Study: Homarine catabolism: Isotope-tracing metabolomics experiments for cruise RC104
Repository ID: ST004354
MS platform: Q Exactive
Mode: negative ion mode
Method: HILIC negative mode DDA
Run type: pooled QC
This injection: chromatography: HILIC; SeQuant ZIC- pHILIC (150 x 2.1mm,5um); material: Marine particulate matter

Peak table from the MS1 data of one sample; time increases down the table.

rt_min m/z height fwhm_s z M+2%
6.93 83.024 3.6e5 10 - -
6.93 109.039 3.0e5 17 1 -
6.93 145.051 1.3e5 12 - -
6.93 92.024 1.3e5 10 - -
6.93 82.040 1.3e5 12 - -
6.95 89.023 1.6e6 23 1 12
7.00 74.992 2.4e5 30 - -
7.04 135.030 1.2e5 22 1 -
7.09 61.995 1.5e6 6 - -
7.13 61.987 1.5e6 10 - -
7.15 61.995 1.5e6 12 - -
7.19 61.995 1.4e6 5 - -
7.23 152.001 1.4e5 25 - -
7.30 214.081 1.4e5 21 - -
7.32 61.987 1.6e6 11 - -
7.32 61.995 1.4e6 4 - -
7.34 62.996 1.5e6 15 - -
7.39 283.129 1.2e5 23 1 -
7.41 83.024 2.7e5 18 - -
7.43 61.987 1.6e6 6 - -
7.48 74.992 4.1e5 27 - -
7.52 107.035 3.1e5 8 - -
7.52 132.055 1.4e5 8 - -
7.59 130.086 1.9e5 21 1 -
7.61 61.001 2.0e5 6 - -
7.61 214.080 1.8e5 15 - -
7.61 141.000 1.5e5 17 - -
7.63 61.987 2.9e6 60 - -
7.63 61.995 2.7e6 91 - -
7.63 62.996 2.4e6 85 - -
7.63 75.007 1.8e5 129 - -
7.65 106.040 1.8e6 5 1 -
7.65 83.024 4.8e5 5 - -
7.65 107.035 4.4e5 6 - -
7.65 109.039 3.4e5 8 - -
7.65 91.029 2.8e5 5 - -
7.65 145.051 1.7e5 5 - -
7.65 82.040 1.6e5 5 - -
7.65 92.024 1.4e5 5 - -
7.65 82.028 1.3e5 8 - -
7.65 65.013 1.3e5 5 - -
7.67 214.080 2.6e5 28 - -
7.67 61.000 1.9e5 12 - -
7.67 61.115 1.4e5 38 - -
7.67 141.000 1.2e5 5 - -
7.83 61.001 1.7e5 15 - -
7.92 178.071 1.3e5 15 - -
7.92 116.070 1.3e5 15 - -
8.01 159.029 1.4e5 17 - -
8.09 128.034 1.2e6 20 1 -
8.09 214.081 1.5e5 10 - -
8.11 124.990 2.2e6 18 1 4
8.28 214.081 1.3e5 7 - -
8.28 61.000 1.2e5 17 - -
8.40 214.081 1.4e5 6 - -
8.41 94.979 2.1e6 194 1 -
8.65 61.987 2.2e6 24 - -
8.75 140.964 1.6e5 130 - -
8.75 214.080 1.3e5 26 - -
8.86 61.001 1.2e5 13 - -
8.88 61.995 1.6e6 5 - -
8.90 150.041 1.9e5 17 - -
8.97 182.824 3.8e5 66 - -
8.97 184.822 2.1e5 64 - -
9.01 61.987 1.9e6 8 - -
9.01 132.055 2.1e5 14 - -
9.01 61.000 2.1e5 17 - -
9.01 75.007 1.3e5 140 - -
9.03 106.040 1.7e6 16 1 1
9.03 83.024 4.3e5 13 - -
9.03 107.035 4.2e5 9 1 -
9.03 109.039 4.1e5 14 1 -
9.03 91.029 2.8e5 14 - -
9.03 81.044 2.3e5 64 - -
9.03 145.051 1.8e5 9 - -
9.03 65.013 1.5e5 7 - -
9.03 82.040 1.4e5 10 - -
9.03 82.028 1.4e5 13 - -
9.03 92.024 1.3e5 14 - -
9.03 105.044 1.3e5 14 - -
9.03 136.050 1.2e5 7 - -
9.05 301.683 3.2e5 48 - -
9.05 61.001 2.2e5 12 - -
9.07 80.915 1.6e7 48 - -
9.07 78.918 1.3e7 46 - -
9.07 375.604 1.7e5 39 - -
9.07 377.602 1.2e5 39 - -
9.09 140.918 3.3e6 50 1 107
9.09 61.995 2.7e6 63 - -
9.14 303.681 3.7e5 48 - -
9.16 222.764 4.7e5 56 - -
9.16 305.679 2.1e5 48 - -
9.16 220.766 2.1e5 54 - -
9.19 180.826 1.9e5 66 - -
9.19 214.081 1.5e5 23 - -
9.19 92.024 1.2e5 5 - -
9.22 61.987 1.9e6 11 - -
9.23 224.762 4.0e5 53 - -
9.28 61.115 1.2e5 22 - -
9.30 106.040 1.3e6 8 - -
